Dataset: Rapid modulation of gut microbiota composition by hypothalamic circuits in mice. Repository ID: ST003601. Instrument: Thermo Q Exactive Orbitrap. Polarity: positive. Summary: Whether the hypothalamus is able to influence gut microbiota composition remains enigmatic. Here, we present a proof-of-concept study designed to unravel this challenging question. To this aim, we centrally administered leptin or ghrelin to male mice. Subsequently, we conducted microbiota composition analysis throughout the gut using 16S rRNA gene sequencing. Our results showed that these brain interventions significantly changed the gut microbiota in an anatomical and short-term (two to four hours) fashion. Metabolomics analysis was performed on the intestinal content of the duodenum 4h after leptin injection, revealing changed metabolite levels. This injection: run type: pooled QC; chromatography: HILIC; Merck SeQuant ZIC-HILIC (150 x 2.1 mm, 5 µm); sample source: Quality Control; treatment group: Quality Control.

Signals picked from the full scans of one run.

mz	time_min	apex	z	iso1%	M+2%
255.1450	15.79	8.2e5	-	-	-
374.2396	15.79	1.2e5	-	-	-
345.2241	15.79	1.1e5	-	-	-
192.0618	15.79	1.1e5	-	-	-
584.3398	15.79	7.2e4	-	-	-
172.9563	15.79	4.5e4	-	-	-
355.2836	15.79	3.2e4	-	-	-
174.1125	15.79	3.0e4	-	-	-
151.0353	15.84	7.7e5	1	11	13
464.2534	15.84	7.7e4	-	-	-
414.2706	15.84	6.3e4	-	-	-
416.2617	15.84	5.7e4	-	-	-
80.9480	15.84	4.9e4	-	-	-
168.0254	15.84	4.1e4	-	-	-
158.9640	15.84	3.8e4	-	-	-
201.9910	15.84	3.3e4	-	-	-
150.1278	15.84	2.6e4	-	-	-
144.9822	15.90	1.1e6	-	-	-
347.2287	15.90	2.8e5	-	-	-
388.2548	15.90	2.2e5	-	-	-
165.0510	15.90	2.1e5	-	-	-
83.0811	15.90	1.5e5	-	-	-
142.9480	15.90	7.5e4	-	-	-
371.2399	15.90	5.0e4	-	-	-
396.3103	15.90	4.6e4	-	-	-
213.9829	15.90	4.2e4	-	-	-
107.0604	15.90	4.1e4	-	-	-
167.0484	15.90	3.5e4	-	-	-
292.2269	15.90	3.2e4	-	-	-
189.1022	15.90	3.0e4	-	-	-
170.0924	15.95	1.2e6	1	9	-
271.1525	15.95	3.7e5	-	-	-
107.9669	15.95	2.9e5	-	-	-
418.2657	15.95	1.7e5	-	-	-
541.2980	15.95	1.6e5	-	-	-
435.2344	15.95	2.9e4	-	-	-
260.1967	16.00	1.1e6	1	12	-
94.0451	16.00	4.3e4	-	-	-
110.0083	16.06	3.4e4	-	-	-
195.1129	16.06	3.0e4	-	-	-
219.1339	16.06	2.8e4	-	-	-
83.0578	16.11	3.9e5	-	-	-
294.2173	16.11	1.3e5	-	-	-
375.2345	16.11	1.2e5	-	-	-
331.2084	16.11	1.0e5	-	-	-
324.1661	16.11	1.0e5	-	-	-
137.1074	16.11	3.7e4	-	-	-
406.2945	16.11	3.6e4	-	-	-
118.0791	16.16	1.4e6	-	-	-
164.0845	16.16	7.1e5	-	-	-
187.0698	16.16	5.9e5	-	-	-
157.0738	16.16	5.2e5	-	-	-
311.1458	16.16	3.3e5	-	-	-
164.0911	16.16	2.4e5	-	-	-
333.1277	16.16	2.0e5	-	-	-
269.1354	16.16	1.7e5	-	-	-
342.1387	16.16	1.4e5	-	-	-
93.0448	16.16	1.1e5	-	-	-
82.0523	16.16	9.7e4	-	-	-
205.1188	16.16	9.4e4	-	-	-
194.0326	16.16	9.2e4	-	-	-
224.0514	16.16	6.9e4	-	-	-
339.1423	16.16	6.8e4	-	-	-
492.2418	16.16	6.2e4	2	54	-
172.1331	16.16	3.8e4	-	-	-
636.5540	16.16	3.5e4	-	-	-
438.3207	16.16	3.2e4	-	-	-
183.0844	16.16	2.6e4	-	-	-
173.1284	16.16	2.6e4	-	-	-
79.9898	16.22	7.4e5	-	-	-
141.1135	16.22	7.2e5	-	-	-
84.0574	16.22	4.9e5	-	-	-
156.0820	16.22	3.3e5	-	-	-
306.1591	16.22	3.3e5	-	-	-
200.0406	16.22	2.9e5	-	-	-
317.2180	16.22	1.9e5	-	-	-
83.0403	16.22	1.7e5	-	-	-
256.0013	16.22	1.2e5	-	-	-
312.1774	16.22	1.1e5	-	-	-
156.0659	16.22	8.6e4	-	-	-
216.0144	16.22	5.2e4	-	-	-
83.0679	16.22	4.7e4	-	-	-
134.0712	16.22	4.3e4	-	-	-
265.0124	16.22	4.1e4	-	-	-
156.5926	16.22	3.5e4	-	-	-
506.4928	16.22	3.3e4	-	-	-
72.0445	16.22	2.7e4	-	-	-
72.0809	16.27	5.1e5	-	-	-
274.2123	16.27	1.6e5	-	-	-
209.0518	16.27	1.0e5	-	-	-
208.1807	16.27	8.2e4	-	-	-
74.0713	16.27	7.5e4	-	-	-
81.0253	16.27	5.1e4	-	-	-
81.0486	16.27	4.1e4	-	-	-
249.1449	16.27	3.7e4	-	-	-
639.5737	16.27	3.3e4	-	-	-
133.0991	16.27	3.3e4	-	-	-
245.9725	16.27	3.3e4	-	-	-
217.1046	16.27	3.1e4	-	-	-
118.0906	16.27	3.1e4	-	-	-
168.0654	16.27	2.8e4	-	-	-
74.0601	16.32	1.0e6	-	-	-
118.0663	16.32	3.5e5	-	-	-
107.9669	16.32	3.0e5	-	-	-
124.0870	16.32	2.8e5	-	-	-
148.9934	16.32	1.0e5	-	-	-
152.0541	16.32	8.3e4	-	-	-
180.0869	16.32	7.2e4	-	-	-
166.0805	16.32	6.6e4	-	-	-
343.2336	16.32	3.6e4	-	-	-
161.1284	16.38	2.0e5	-	-	-
253.1292	16.38	1.1e5	-	-	-
883.4723	16.38	3.4e4	-	-	-
219.1340	16.38	3.0e4	-	-	-
79.9898	16.43	7.2e5	-	-	-
347.2287	16.43	2.4e5	-	-	-
175.1438	16.48	7.4e5	-	-	-
303.2023	16.48	1.6e5	-	-	-
197.1009	16.54	1.0e6	1	5	-
349.2303	16.54	7.5e5	-	-	-
489.1145	16.54	3.6e5	-	-	-
130.0975	16.54	2.5e5	-	-	-
184.1239	16.54	2.4e5	-	-	-
158.0924	16.54	2.2e5	-	-	-
371.2121	16.54	1.8e5	-	-	-
207.1090	16.54	1.3e5	-	-	-
184.1444	16.54	9.6e4	-	-	-
184.1302	16.54	9.1e4	-	-	-
278.1530	16.54	8.6e4	-	-	-
275.0435	16.54	8.5e4	-	-	-
213.0748	16.54	8.2e4	-	-	-
157.1084	16.54	3.9e4	-	-	-
68.0452	16.54	3.2e4	-	-	-
375.2347	16.59	1.5e5	-	-	-
361.1977	16.59	9.4e4	-	-	-
83.0707	16.59	2.5e4	-	-	-
150.0584	16.64	1.4e6	-	-	-
170.0924	16.64	9.4e5	-	-	-
274.1871	16.64	7.7e5	1	12	-
118.0662	16.64	7.5e5	-	-	-
75.0571	16.64	1.2e5	-	-	-
90.0577	16.64	5.1e4	-	-	-
127.0503	16.64	5.0e4	-	-	-
283.1033	16.64	4.2e4	-	-	-
122.0698	16.64	3.2e4	-	-	-
128.1433	16.64	3.2e4	-	-	-
89.1073	16.64	2.9e4	-	-	-
257.1242	16.69	8.3e5	-	-	-
79.9898	16.69	6.6e5	-	-	-
227.1249	16.69	5.3e5	-	-	-
246.1811	16.69	4.2e5	-	-	-
260.1715	16.69	2.2e5	-	-	-
338.1819	16.69	1.7e5	-	-	-
241.1294	16.69	1.0e5	-	-	-
181.1335	16.69	8.9e4	-	-	-
242.1497	16.69	5.5e4	-	-	-
201.9910	16.69	2.9e4	-	-	-
317.2181	16.75	1.3e5	-	-	-
142.9386	16.75	6.7e4	-	-	-
139.9879	16.75	4.1e4	-	-	-
156.0721	16.80	4.2e5	-	-	-
192.9445	16.80	5.1e4	-	-	-
147.0846	16.80	5.0e4	-	-	-
87.0441	16.80	4.5e4	-	-	-
186.1238	16.80	4.1e4	-	-	-
592.3056	16.80	3.7e4	-	-	-
81.0337	16.80	3.4e4	-	-	-
172.0967	16.80	3.3e4	-	-	-
214.6469	16.86	5.9e5	2	21	-
570.3245	16.86	4.9e5	1	22	-
347.2286	16.86	2.1e5	-	-	-
294.2172	16.86	1.5e5	-	-	-
333.2130	16.86	1.2e5	-	-	-
373.2191	16.86	5.9e4	-	-	-
228.1705	16.86	4.1e4	-	-	-
242.6418	16.91	1.4e5	-	-	-
147.1064	16.91	1.1e5	-	-	-
289.1868	16.91	5.5e4	-	-	-
357.2493	16.96	1.1e6	1	20	-
137.1035	16.96	5.2e5	-	-	-
146.1652	16.96	3.4e5	-	-	-
272.1715	16.96	3.1e5	-	-	-
169.0946	16.96	2.9e5	-	-	-
154.1236	16.96	2.5e5	-	-	-
191.0767	16.96	2.1e5	-	-	-
187.1805	16.96	2.0e5	-	-	-
148.1099	16.96	1.8e5	-	-	-
343.2085	16.96	1.7e5	-	-	-
315.2009	16.96	1.3e5	-	-	-
152.0221	16.96	1.1e5	-	-	-
154.1299	16.96	6.8e4	-	-	-
172.1080	16.96	4.4e4	-	-	-
132.1131	16.96	3.6e4	-	-	-
146.0812	17.02	7.3e5	-	-	-
136.0482	17.02	6.9e5	-	-	-
79.9898	17.02	6.1e5	-	-	-
176.1135	17.02	4.6e5	-	-	-
232.1654	17.02	4.1e5	-	-	-
114.0623	17.02	3.0e5	-	-	-
129.1023	17.02	2.7e5	-	-	-
